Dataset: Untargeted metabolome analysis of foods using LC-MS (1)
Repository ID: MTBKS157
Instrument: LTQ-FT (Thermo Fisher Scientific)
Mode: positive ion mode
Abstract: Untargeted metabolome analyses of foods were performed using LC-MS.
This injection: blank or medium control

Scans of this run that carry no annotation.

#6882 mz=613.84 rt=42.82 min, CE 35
strong (>30%): 595.33 613.61
medium (5-30%): 569.16

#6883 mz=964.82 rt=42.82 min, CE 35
strong (>30%): 723.34

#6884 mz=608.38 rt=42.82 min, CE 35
strong (>30%): 579.22 591.25 592.29
medium (5-30%): 222.10 308.96 327.35 396.85 504.09 537.07
weak (<5%): 353.13

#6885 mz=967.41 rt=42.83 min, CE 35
strong (>30%): 551.78

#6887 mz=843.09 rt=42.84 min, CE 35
strong (>30%): 279.63
medium (5-30%): 664.27 773.53

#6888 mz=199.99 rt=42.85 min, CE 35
strong (>30%): 159.04
medium (5-30%): 84.03 157.41
weak (<5%): 72.01

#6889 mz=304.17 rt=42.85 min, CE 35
strong (>30%): 286.91
medium (5-30%): 130.66 273.09

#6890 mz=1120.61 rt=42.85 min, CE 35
strong (>30%): 430.46 1079.32 1090.79
medium (5-30%): 863.74

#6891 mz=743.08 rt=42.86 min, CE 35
strong (>30%): 658.94 701.97 704.49

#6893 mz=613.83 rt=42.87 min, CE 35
strong (>30%): 613.58

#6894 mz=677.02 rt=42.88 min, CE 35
strong (>30%): 364.00 658.56 677.13

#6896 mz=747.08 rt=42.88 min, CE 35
strong (>30%): 621.96

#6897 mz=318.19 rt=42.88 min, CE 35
strong (>30%): 287.25

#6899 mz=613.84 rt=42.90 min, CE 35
strong (>30%): 168.19 447.88

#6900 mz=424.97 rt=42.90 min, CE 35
strong (>30%): 183.93 384.36

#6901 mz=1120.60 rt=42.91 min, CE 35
strong (>30%): 361.79 962.60 1081.92

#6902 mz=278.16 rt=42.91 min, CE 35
strong (>30%): 148.83 204.51 205.20
medium (5-30%): 183.22

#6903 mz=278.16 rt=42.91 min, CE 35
strong (>30%): 160.08 214.91 228.44 231.97 242.65
medium (5-30%): 165.15 166.35 195.23 201.34 235.94 236.77 243.30 261.37

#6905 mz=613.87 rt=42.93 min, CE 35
strong (>30%): 524.20

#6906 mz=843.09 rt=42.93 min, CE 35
strong (>30%): 447.83 587.26

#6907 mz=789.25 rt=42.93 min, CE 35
strong (>30%): 476.51

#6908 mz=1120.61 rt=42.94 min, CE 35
strong (>30%): 877.26

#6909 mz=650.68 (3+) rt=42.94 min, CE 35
strong (>30%): 1843.29 1905.82 1918.84 1922.22 1928.92 1938.61 1951.32
medium (5-30%): 1762.52 1824.09 1826.40 1834.07 1884.31 1888.33 1893.07 1894.31 1903.42 1909.87 1913.37 1926.41 1927.74 1936.62 1939.52 1943.60 1945.65 1946.71 1949.11 1950.54 1952.34

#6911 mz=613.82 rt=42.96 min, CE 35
strong (>30%): 507.84

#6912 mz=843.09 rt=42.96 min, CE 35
strong (>30%): 474.55

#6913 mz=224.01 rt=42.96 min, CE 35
strong (>30%): 182.92
medium (5-30%): 84.99 207.16

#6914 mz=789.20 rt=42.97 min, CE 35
strong (>30%): 757.24
medium (5-30%): 310.16 587.73 592.41

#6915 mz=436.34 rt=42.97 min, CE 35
strong (>30%): 272.80 306.78 390.89
medium (5-30%): 391.98 422.92 426.16

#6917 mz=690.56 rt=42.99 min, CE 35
strong (>30%): 310.34

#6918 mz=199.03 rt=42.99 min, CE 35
strong (>30%): 157.97 181.08
medium (5-30%): 79.06 95.07 96.68 100.05 111.08 125.93 127.99 143.01 180.20
